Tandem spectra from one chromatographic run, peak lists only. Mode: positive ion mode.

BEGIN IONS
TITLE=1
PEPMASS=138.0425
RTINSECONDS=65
82.0306 18
91.0451 4
92.0155 8
94.0311 20
110.0272 95
111.0285 4
119.0284 100
120.0154 6
136.0551 5
138.0410 6
END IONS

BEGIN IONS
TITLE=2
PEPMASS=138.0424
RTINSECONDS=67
82.0307 18
83.0148 3
92.0172 18
94.0325 21
95.0343 3
110.0266 78
111.0305 4
119.0280 100
120.0123 4
120.0316 8
136.0563 7
138.0387 6
END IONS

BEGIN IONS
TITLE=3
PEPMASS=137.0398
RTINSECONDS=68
82.0300 14
92.0166 17
92.9996 6
93.0367 4
94.0322 10
110.0268 49
110.0644 4
119.0280 100
120.0302 8
137.0400 76
END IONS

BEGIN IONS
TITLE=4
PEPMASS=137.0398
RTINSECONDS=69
82.0301 11
92.0154 8
94.0323 10
110.0270 78
110.0627 6
111.0313 5
119.0283 79
120.0119 4
120.0260 5
137.0398 100
END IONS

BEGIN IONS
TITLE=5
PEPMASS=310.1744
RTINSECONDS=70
84.0348 6
98.0527 11
110.0219 6
110.0640 6
116.0628 24
126.0481 15
136.0538 7
136.0699 10
167.1109 7
213.1203 100
214.1264 11
226.1075 5
244.1160 14
245.1165 5
272.1085 7
310.1731 5
END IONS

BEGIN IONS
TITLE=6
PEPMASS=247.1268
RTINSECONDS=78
84.0346 100
118.0807 13
123.0360 8
129.0972 3
130.0425 9
137.1023 4
138.0849 4
156.0968 24
157.1005 5
184.0934 56
185.0936 4
230.0988 14
END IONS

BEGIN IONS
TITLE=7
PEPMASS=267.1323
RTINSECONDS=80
103.0461 16
110.0637 44
120.0740 100
136.0693 3
152.0508 7
178.1297 3
END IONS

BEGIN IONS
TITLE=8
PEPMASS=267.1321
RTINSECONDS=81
93.0348 4
93.0621 3
103.0458 11
110.0639 35
120.0738 100
121.0766 6
152.0515 6
178.1286 4
END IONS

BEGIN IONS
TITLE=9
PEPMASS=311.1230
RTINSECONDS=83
84.0347 30
116.0638 10
117.0664 4
119.0408 5
123.0363 15
126.0490 5
136.0692 100
137.0740 6
147.0369 5
165.0500 56
166.0526 8
166.0833 5
182.0766 25
195.1096 4
202.0813 7
213.1195 34
214.1245 6
247.1054 9
END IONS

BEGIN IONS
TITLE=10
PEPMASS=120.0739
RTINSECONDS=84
77.0288 25
81.0239 4
91.0452 49
93.0632 3
95.0407 14
102.0392 8
103.0462 100
104.0485 12
105.0369 12
118.0570 9
120.0743 11
END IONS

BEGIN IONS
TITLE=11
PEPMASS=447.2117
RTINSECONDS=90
86.0876 6
120.0741 71
121.0759 14
131.0417 5
137.0392 100
138.0430 6
157.1271 6
166.0818 20
183.1078 9
187.1391 14
197.1251 5
201.0862 5
201.1184 8
215.1357 12
217.0817 5
END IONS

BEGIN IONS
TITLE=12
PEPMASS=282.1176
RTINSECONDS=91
103.0452 4
104.0557 3
110.0626 4
120.0745 25
121.0776 4
136.0563 17
137.0394 40
150.0719 100
152.0515 7
END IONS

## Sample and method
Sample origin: Kyphosus hawaiiensis
Acquired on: maXis
Preparation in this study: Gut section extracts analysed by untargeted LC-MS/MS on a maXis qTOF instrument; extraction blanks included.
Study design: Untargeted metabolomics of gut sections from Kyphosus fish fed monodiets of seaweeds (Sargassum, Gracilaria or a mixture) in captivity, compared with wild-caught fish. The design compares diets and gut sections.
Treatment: Sargassum diet
Material: gut (foregut or midgut)
Setting: farmed
Dataset: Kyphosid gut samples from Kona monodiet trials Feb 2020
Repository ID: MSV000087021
